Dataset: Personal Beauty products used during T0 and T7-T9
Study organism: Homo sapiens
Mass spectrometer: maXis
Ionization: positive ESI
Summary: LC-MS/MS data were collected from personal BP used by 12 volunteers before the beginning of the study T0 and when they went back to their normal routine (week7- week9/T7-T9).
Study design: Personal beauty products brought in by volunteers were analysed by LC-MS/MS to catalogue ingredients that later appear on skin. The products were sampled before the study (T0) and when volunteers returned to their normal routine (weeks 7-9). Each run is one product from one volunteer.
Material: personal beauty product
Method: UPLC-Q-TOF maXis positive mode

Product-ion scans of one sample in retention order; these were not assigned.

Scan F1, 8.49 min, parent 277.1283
mass | rel. int.
--- | ---
84.080 | 41
85.065 | 35
115.035 | 32
133.055 | 34
157.047 | 100
202.078 | 46
203.113 | 34
209.173 | 39
210.890 | 30
245.036 | 44

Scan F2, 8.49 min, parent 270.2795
mass | rel. int.
--- | ---
83.085 | 78
97.099 | 77
209.187 | 65
227.163 | 58
229.148 | 71
230.897 | 75
233.253 | 64
240.147 | 71
252.275 | 100
270.283 | 64

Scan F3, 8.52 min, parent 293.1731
mass | rel. int.
--- | ---
109.067 | 44
129.020 | 28
157.048 | 100
157.070 | 32
161.066 | 35
165.129 | 27
203.091 | 71
277.138 | 35
291.268 | 48
293.170 | 67

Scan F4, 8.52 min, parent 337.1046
mass | rel. int.
--- | ---
102.954 | 36
157.047 | 33
161.094 | 44
173.132 | 28
191.022 | 58
256.030 | 37
295.169 | 27
335.180 | 36
335.213 | 33
337.103 | 100

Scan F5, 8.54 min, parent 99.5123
mass | rel. int.
--- | ---
79.497 | 100
89.419 | 24
97.011 | 85
99.511 | 92

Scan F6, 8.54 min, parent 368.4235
mass | rel. int.
--- | ---
118.089 | 56
135.116 | 63
149.135 | 54
171.788 | 82
184.888 | 52
213.168 | 57
300.106 | 55
353.341 | 50
366.142 | 57
368.427 | 100

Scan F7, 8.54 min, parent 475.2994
mass | rel. int.
--- | ---
133.085 | 34
153.057 | 34
190.021 | 51
237.220 | 38
248.951 | 43
249.146 | 100
250.151 | 51
325.766 | 39
449.743 | 36
473.308 | 41

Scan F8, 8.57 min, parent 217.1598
mass | rel. int.
--- | ---
129.071 | 100
130.095 | 25
131.081 | 34
133.094 | 28
143.087 | 37
147.075 | 29
153.121 | 22
172.119 | 36
202.134 | 32
217.162 | 64

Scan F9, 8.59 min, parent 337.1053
mass | rel. int.
--- | ---
157.045 | 41
161.094 | 41
190.907 | 43
216.853 | 39
260.006 | 54
273.190 | 41
294.181 | 40
295.156 | 38
298.314 | 40
337.106 | 100

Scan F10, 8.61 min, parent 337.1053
mass | rel. int.
--- | ---
168.043 | 34
181.074 | 66
196.087 | 54
203.094 | 37
237.876 | 50
294.171 | 33
319.301 | 50
320.296 | 47
334.915 | 37
337.108 | 100

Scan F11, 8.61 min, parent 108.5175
mass | rel. int.
--- | ---
99.252 | 32
99.518 | 100

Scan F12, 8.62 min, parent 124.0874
mass | rel. int.
--- | ---
79.000 | 1
124.087 | 100

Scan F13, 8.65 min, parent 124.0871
mass | rel. int.
--- | ---
88.106 | 13
124.088 | 100

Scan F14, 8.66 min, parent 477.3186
mass | rel. int.
--- | ---
153.058 | 42
154.065 | 41
171.064 | 71
173.020 | 40
185.191 | 49
249.145 | 100
365.199 | 56
394.731 | 49
458.466 | 41
477.319 | 97

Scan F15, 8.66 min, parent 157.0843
mass | rel. int.
--- | ---
80.947 | 15
84.939 | 17
109.134 | 20
115.960 | 15
137.919 | 14
157.085 | 100

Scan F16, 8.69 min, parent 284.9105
mass | rel. int.
--- | ---
118.968 | 78
135.046 | 89
161.132 | 92
194.159 | 84
221.986 | 77
233.911 | 84
243.889 | 100
255.191 | 82
263.890 | 82
282.786 | 70

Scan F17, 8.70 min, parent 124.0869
mass | rel. int.
--- | ---
123.092 | 17
124.033 | 12
124.087 | 100
124.116 | 17
124.156 | 3

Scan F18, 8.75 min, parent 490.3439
mass | rel. int.
--- | ---
82.948 | 29
249.066 | 35
305.123 | 27
361.191 | 100
362.200 | 30
381.802 | 44
417.257 | 36
446.757 | 29
473.316 | 31
474.317 | 36

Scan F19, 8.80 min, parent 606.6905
mass | rel. int.
--- | ---
93.071 | 7
111.114 | 7
157.132 | 7
168.036 | 6
168.061 | 6
212.076 | 7
309.298 | 6
349.685 | 7
532.671 | 7
606.691 | 100

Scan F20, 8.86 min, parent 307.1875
mass | rel. int.
--- | ---
80.945 | 19
90.977 | 17
168.036 | 18
190.899 | 16
205.942 | 19
265.141 | 17
272.947 | 19
289.251 | 19
291.925 | 16
307.190 | 100

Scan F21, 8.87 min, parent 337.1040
mass | rel. int.
--- | ---
97.101 | 34
139.115 | 42
151.103 | 39
163.147 | 34
190.943 | 46
193.194 | 36
252.875 | 33
295.166 | 54
296.176 | 33
337.109 | 100

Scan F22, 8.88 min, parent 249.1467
mass | rel. int.
--- | ---
80.947 | 5
129.059 | 9
130.055 | 7
155.142 | 8
221.912 | 5
224.985 | 6
230.167 | 4
230.221 | 4
231.136 | 6
249.149 | 100

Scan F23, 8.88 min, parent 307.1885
mass | rel. int.
--- | ---
117.089 | 14
147.016 | 11
151.135 | 13
179.076 | 16
187.154 | 12
195.869 | 11
238.914 | 15
286.862 | 13
305.169 | 16
307.189 | 100

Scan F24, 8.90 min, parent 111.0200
mass | rel. int.
--- | ---
88.005 | 58
97.009 | 22
97.953 | 19
98.004 | 24
100.013 | 31
101.010 | 33
106.015 | 63
107.011 | 38
109.017 | 100
111.019 | 35

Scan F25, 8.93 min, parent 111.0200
mass | rel. int.
--- | ---
78.998 | 45
88.002 | 64
89.006 | 46
97.008 | 100
98.008 | 46
99.090 | 44
99.907 | 27
100.979 | 26
106.014 | 53
111.024 | 54

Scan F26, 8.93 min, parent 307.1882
mass | rel. int.
--- | ---
125.086 | 10
138.055 | 10
141.070 | 11
220.062 | 10
249.179 | 11
258.914 | 11
260.885 | 10
265.133 | 18
305.680 | 11
307.187 | 100

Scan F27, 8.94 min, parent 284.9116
mass | rel. int.
--- | ---
136.004 | 41
138.097 | 48
203.136 | 50
204.854 | 40
215.885 | 41
227.868 | 40
228.887 | 40
233.902 | 65
261.894 | 74
279.905 | 100

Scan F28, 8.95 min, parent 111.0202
mass | rel. int.
--- | ---
79.996 | 71
97.009 | 95
98.961 | 83
100.012 | 23
101.948 | 52
102.040 | 23
107.011 | 100
109.018 | 84

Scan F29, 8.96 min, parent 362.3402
mass | rel. int.
--- | ---
80.889 | 33
90.975 | 35
103.051 | 40
232.068 | 32
279.908 | 48
301.127 | 41
327.826 | 39
346.892 | 32
359.211 | 46
362.339 | 100

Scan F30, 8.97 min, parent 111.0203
mass | rel. int.
--- | ---
88.005 | 36
88.998 | 67
97.011 | 90
100.013 | 59
101.012 | 34
101.029 | 39
104.867 | 38
106.013 | 100
109.018 | 56
111.022 | 35

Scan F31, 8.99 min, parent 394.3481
mass | rel. int.
--- | ---
133.972 | 17
184.888 | 13
194.082 | 13
226.959 | 14
323.259 | 24
324.263 | 14
367.727 | 14
370.182 | 23
379.315 | 14
394.348 | 100

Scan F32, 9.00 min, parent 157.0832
mass | rel. int.
--- | ---
90.976 | 56
109.063 | 35
115.052 | 24
116.970 | 27
133.983 | 35
157.085 | 100

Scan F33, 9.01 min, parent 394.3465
mass | rel. int.
--- | ---
98.973 | 30
107.963 | 27
136.966 | 28
200.904 | 23
232.125 | 24
249.155 | 23
251.170 | 26
301.216 | 26
321.193 | 29
394.347 | 100

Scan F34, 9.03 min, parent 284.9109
mass | rel. int.
--- | ---
135.118 | 38
143.125 | 47
177.160 | 36
220.870 | 49
225.187 | 46
233.900 | 92
235.905 | 45
241.161 | 37
243.884 | 51
261.901 | 100

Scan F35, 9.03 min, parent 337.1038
mass | rel. int.
--- | ---
90.973 | 40
97.097 | 43
128.105 | 37
184.893 | 41
203.090 | 47
207.111 | 47
224.203 | 41
255.899 | 43
322.334 | 40
337.104 | 100

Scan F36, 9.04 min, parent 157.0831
mass | rel. int.
--- | ---
90.976 | 27
115.962 | 4
138.078 | 11
138.981 | 8
139.920 | 14
149.125 | 10
157.085 | 100

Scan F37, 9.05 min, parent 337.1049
mass | rel. int.
--- | ---
126.965 | 72
168.033 | 100
226.891 | 44
242.847 | 69
258.872 | 90
295.170 | 51
296.172 | 76
313.185 | 71
316.143 | 45
335.261 | 47

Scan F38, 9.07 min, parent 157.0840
mass | rel. int.
--- | ---
90.979 | 38
115.042 | 28
115.966 | 31
133.977 | 21
139.944 | 27
157.087 | 100

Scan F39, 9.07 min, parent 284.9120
mass | rel. int.
--- | ---
151.111 | 33
175.148 | 32
203.865 | 30
216.918 | 64
223.045 | 34
238.877 | 100
251.911 | 36
261.890 | 50
277.923 | 31
284.910 | 44

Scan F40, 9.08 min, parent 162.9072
mass | rel. int.
--- | ---
114.956 | 55
116.973 | 57
117.983 | 100
119.011 | 71
133.970 | 47
135.961 | 25
157.986 | 59
162.909 | 70

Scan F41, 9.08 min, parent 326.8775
mass | rel. int.
--- | ---
158.967 | 75
184.882 | 50
235.903 | 63
243.885 | 46
251.909 | 73
261.897 | 100
271.085 | 44
281.904 | 44
284.922 | 49
285.819 | 49

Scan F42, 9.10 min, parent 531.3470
mass | rel. int.
--- | ---
168.039 | 37
201.091 | 85
202.097 | 79
205.949 | 41
295.169 | 73
333.153 | 37
360.365 | 41
403.852 | 46
473.272 | 100
529.361 | 40

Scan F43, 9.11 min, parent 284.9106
mass | rel. int.
--- | ---
116.975 | 49
160.112 | 47
177.113 | 48
233.901 | 100
255.204 | 57
264.129 | 59
265.122 | 54
267.910 | 54
279.907 | 70
280.911 | 52

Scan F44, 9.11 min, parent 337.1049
mass | rel. int.
--- | ---
157.088 | 13
249.084 | 31
293.122 | 37
295.173 | 27
298.312 | 20
303.297 | 28
321.319 | 31
333.887 | 14
335.338 | 18
337.104 | 100

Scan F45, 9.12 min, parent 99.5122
mass | rel. int.
--- | ---
88.002 | 58
98.012 | 61
99.510 | 100

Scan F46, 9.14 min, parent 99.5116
mass | rel. int.
--- | ---
98.008 | 55
99.512 | 100

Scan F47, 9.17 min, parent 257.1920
mass | rel. int.
--- | ---
90.973 | 15
109.065 | 19
189.122 | 35
189.151 | 15
212.128 | 19
227.141 | 34
233.913 | 18
242.176 | 16
253.916 | 23
257.192 | 100

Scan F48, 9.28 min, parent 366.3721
mass | rel. int.
--- | ---
97.103 | 39
128.105 | 33
139.173 | 32
150.147 | 40
167.144 | 46
299.107 | 43
310.324 | 35
349.351 | 33
350.346 | 41
366.372 | 100

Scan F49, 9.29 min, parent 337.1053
mass | rel. int.
--- | ---
128.002 | 52
168.038 | 47
190.902 | 41
231.895 | 41
251.905 | 38
279.147 | 46
295.169 | 100
299.112 | 44
321.314 | 51
335.180 | 43

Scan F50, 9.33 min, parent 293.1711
mass | rel. int.
--- | ---
115.037 | 27
157.051 | 100
158.054 | 46
203.091 | 61
211.853 | 37
213.070 | 25
251.158 | 29
254.135 | 27
277.136 | 42
293.168 | 34

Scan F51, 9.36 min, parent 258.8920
mass | rel. int.
--- | ---
90.977 | 100
116.969 | 42
147.014 | 39
161.102 | 36
171.122 | 42
187.114 | 37
189.128 | 40
213.011 | 35
236.899 | 36
257.139 | 35

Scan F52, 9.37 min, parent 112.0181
mass | rel. int.
--- | ---
78.998 | 71
84.994 | 76
97.010 | 83
98.006 | 90
98.961 | 54
100.014 | 77
101.009 | 51
101.135 | 15
107.018 | 100

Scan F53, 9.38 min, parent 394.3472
mass | rel. int.
--- | ---
90.975 | 13
168.077 | 15
184.885 | 14
226.955 | 29
251.165 | 13
260.090 | 16
300.341 | 12
322.251 | 17
392.207 | 14
394.345 | 100

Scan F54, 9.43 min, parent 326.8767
mass | rel. int.
--- | ---
90.975 | 100
158.965 | 52
175.134 | 35
190.902 | 44
204.860 | 39
216.930 | 35
230.867 | 33
233.897 | 48
263.890 | 83
284.970 | 34

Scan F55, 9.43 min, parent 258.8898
mass | rel. int.
--- | ---
90.975 | 68
161.130 | 66
169.091 | 71
172.122 | 74
189.129 | 78
209.131 | 100
216.891 | 45
224.153 | 78
257.164 | 53
257.186 | 53

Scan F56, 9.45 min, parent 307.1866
mass | rel. int.
--- | ---
80.948 | 17
82.941 | 13
138.906 | 14
151.005 | 16
184.917 | 20
195.933 | 19
283.910 | 14
289.275 | 15
305.006 | 17
307.187 | 100

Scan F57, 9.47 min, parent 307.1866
mass | rel. int.
--- | ---
158.959 | 9
168.038 | 14
227.106 | 15
238.901 | 11
262.892 | 11
264.138 | 9
265.134 | 11
269.114 | 15
279.156 | 11
307.189 | 100

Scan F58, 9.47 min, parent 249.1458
mass | rel. int.
--- | ---
80.948 | 21
107.968 | 20
249.144 | 100

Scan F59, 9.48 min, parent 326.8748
mass | rel. int.
--- | ---
158.965 | 100
174.871 | 43
176.975 | 45
192.870 | 42
243.886 | 46
258.882 | 58
261.893 | 58
263.889 | 70
287.913 | 56
307.239 | 51

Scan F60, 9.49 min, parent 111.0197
mass | rel. int.
--- | ---
100.881 | 100

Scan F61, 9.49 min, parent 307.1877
mass | rel. int.
--- | ---
80.947 | 16
107.965 | 13
140.906 | 10
158.964 | 13
159.973 | 12
201.852 | 12
249.142 | 14
258.888 | 10
262.873 | 10
307.188 | 100

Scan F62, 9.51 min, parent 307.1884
mass | rel. int.
--- | ---
80.950 | 23
90.975 | 23
96.081 | 20
96.923 | 17
118.977 | 17
140.907 | 20
168.028 | 19
219.894 | 27
305.152 | 20
307.189 | 100

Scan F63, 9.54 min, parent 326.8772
mass | rel. int.
--- | ---
104.008 | 56
107.968 | 100
162.911 | 54
235.915 | 53
235.948 | 67
256.893 | 53
261.892 | 50
261.919 | 57
263.899 | 61
269.921 | 56

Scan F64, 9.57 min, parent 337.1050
mass | rel. int.
--- | ---
107.966 | 21
111.116 | 34
135.116 | 26
168.043 | 21
184.890 | 22
200.144 | 23
226.954 | 33
267.090 | 22
326.905 | 30
337.102 | 100

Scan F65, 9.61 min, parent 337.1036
mass | rel. int.
--- | ---
107.968 | 38
111.122 | 34
148.970 | 42
175.102 | 37
184.895 | 28
191.905 | 31
296.165 | 33
312.931 | 31
316.143 | 47
337.106 | 100

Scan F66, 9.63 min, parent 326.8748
mass | rel. int.
--- | ---
90.975 | 33
104.011 | 50
158.965 | 100
160.912 | 40
230.933 | 35
238.886 | 34
243.883 | 32
245.892 | 41
261.893 | 59
302.929 | 34

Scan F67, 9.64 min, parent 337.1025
mass | rel. int.
--- | ---
80.946 | 17
90.973 | 21
142.075 | 28
184.884 | 24
218.871 | 21
299.108 | 25
313.173 | 23
319.275 | 19
335.209 | 18
337.105 | 100

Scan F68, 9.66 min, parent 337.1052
mass | rel. int.
--- | ---
151.096 | 23
156.918 | 15
168.046 | 14
269.878 | 9
296.183 | 13
299.108 | 18
299.160 | 16
318.818 | 10
335.191 | 11
337.107 | 100

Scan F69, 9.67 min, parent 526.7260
mass | rel. int.
--- | ---
158.962 | 44
190.905 | 100
191.900 | 50
226.951 | 44
252.876 | 48
262.870 | 43
299.113 | 55
400.825 | 47
412.769 | 47
524.607 | 43

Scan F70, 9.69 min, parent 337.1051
mass | rel. int.
--- | ---
126.969 | 19
153.020 | 26
161.094 | 21
166.103 | 31
169.047 | 20
180.940 | 35
259.878 | 24
299.111 | 43
319.279 | 24
337.105 | 100

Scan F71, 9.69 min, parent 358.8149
mass | rel. int.
--- | ---
184.898 | 46
190.903 | 100
242.844 | 49
251.281 | 33
292.016 | 31
308.149 | 35
312.832 | 34
319.272 | 32
356.806 | 29
357.220 | 53

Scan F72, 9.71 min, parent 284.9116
mass | rel. int.
--- | ---
123.079 | 56
158.999 | 60
213.154 | 59
218.916 | 61
235.893 | 50
243.888 | 100
256.880 | 68
261.893 | 85
269.963 | 50
279.908 | 58

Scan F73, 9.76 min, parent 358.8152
mass | rel. int.
--- | ---
80.952 | 43
189.013 | 27
190.902 | 100
192.945 | 25
235.908 | 28
261.058 | 33
300.902 | 28
357.140 | 28
357.225 | 45
357.257 | 26

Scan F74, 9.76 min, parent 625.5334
mass | rel. int.
--- | ---
115.073 | 25
133.087 | 23
177.110 | 31
195.143 | 25
244.159 | 32
353.797 | 27
407.261 | 31
421.796 | 24
557.823 | 24
625.537 | 100

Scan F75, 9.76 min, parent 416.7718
mass | rel. int.
--- | ---
80.946 | 56
107.963 | 39
127.146 | 59
184.889 | 41
190.989 | 39
249.145 | 46
249.751 | 77
358.193 | 65
414.333 | 39
415.262 | 100

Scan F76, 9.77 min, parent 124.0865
mass | rel. int.
--- | ---
103.125 | 10
124.088 | 100

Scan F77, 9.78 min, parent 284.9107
mass | rel. int.
--- | ---
80.947 | 48
170.085 | 62
202.128 | 54
233.906 | 61
239.094 | 54
240.874 | 59
243.877 | 54
253.181 | 51
261.894 | 52
279.905 | 100

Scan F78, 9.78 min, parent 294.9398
mass | rel. int.
--- | ---
90.979 | 75
115.041 | 32
129.016 | 41
157.049 | 100
158.962 | 86
203.090 | 63
226.954 | 63
254.166 | 42
255.153 | 36
277.126 | 34

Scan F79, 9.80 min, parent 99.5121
mass | rel. int.
--- | ---
75.438 | 8
80.017 | 32
99.513 | 100

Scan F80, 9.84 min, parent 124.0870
mass | rel. int.
--- | ---
120.098 | 4
124.087 | 100

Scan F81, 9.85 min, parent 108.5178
mass | rel. int.
--- | ---
107.966 | 58
108.518 | 100

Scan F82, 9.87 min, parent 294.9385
mass | rel. int.
--- | ---
90.978 | 100
129.021 | 48
131.932 | 43
139.005 | 42
158.965 | 67
185.044 | 53
203.094 | 66
226.952 | 67
236.119 | 40
250.865 | 41

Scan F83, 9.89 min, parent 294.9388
mass | rel. int.
--- | ---
90.976 | 84
139.007 | 29
157.048 | 92
158.965 | 100
203.090 | 74
204.098 | 29
237.110 | 25
250.885 | 31
277.128 | 42
293.122 | 30

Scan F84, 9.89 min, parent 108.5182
mass | rel. int.
--- | ---
99.516 | 100
99.530 | 39
104.759 | 98
105.130 | 12

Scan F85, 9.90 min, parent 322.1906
mass | rel. int.
--- | ---
91.053 | 100
162.904 | 71
177.921 | 63
184.885 | 85
224.124 | 60
252.884 | 60
257.190 | 90
265.138 | 69
276.903 | 9

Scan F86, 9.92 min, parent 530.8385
mass | rel. int.
--- | ---
158.964 | 43
196.867 | 22
226.952 | 100
253.109 | 27
273.832 | 18
305.173 | 18
307.184 | 19
336.938 | 21
461.067 | 18
504.751 | 21

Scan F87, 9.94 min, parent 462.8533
mass | rel. int.
--- | ---
89.061 | 28
90.979 | 36
158.964 | 69
226.950 | 100
234.780 | 35
256.970 | 35
282.819 | 27
289.854 | 29
386.883 | 43
397.279 | 33

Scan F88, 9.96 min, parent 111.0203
mass | rel. int.
--- | ---
87.005 | 29
88.004 | 86
88.023 | 45
89.001 | 42
97.009 | 100
98.006 | 81
100.012 | 85
101.010 | 37
106.015 | 72
109.019 | 77

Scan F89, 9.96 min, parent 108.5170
mass | rel. int.
--- | ---
77.021 | 10
82.997 | 7
87.003 | 10
89.002 | 9
89.995 | 7
90.945 | 17
91.937 | 7
96.015 | 8
98.014 | 100
100.959 | 5

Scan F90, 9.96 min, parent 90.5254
mass | rel. int.
--- | ---
77.999 | 10
78.933 | 11
78.999 | 11
79.018 | 65
79.996 | 10
87.907 | 10
88.002 | 27
88.024 | 100
89.001 | 9
89.019 | 11

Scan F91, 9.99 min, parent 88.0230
mass | rel. int.
--- | ---
74.935 | 57
77.999 | 83
86.005 | 69
86.029 | 100
88.026 | 76

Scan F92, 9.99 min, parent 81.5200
mass | rel. int.
--- | ---
79.019 | 100

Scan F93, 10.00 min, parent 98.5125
mass | rel. int.
--- | ---
77.998 | 17
79.016 | 10
86.005 | 4
87.004 | 100
88.004 | 11
88.023 | 14
96.009 | 62
97.009 | 25

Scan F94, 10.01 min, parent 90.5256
mass | rel. int.
--- | ---
78.995 | 3
79.018 | 54
87.003 | 100
87.036 | 4
88.002 | 25
88.023 | 53
88.999 | 11

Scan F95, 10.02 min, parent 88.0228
mass | rel. int.
--- | ---
77.998 | 63
81.914 | 31
86.007 | 100
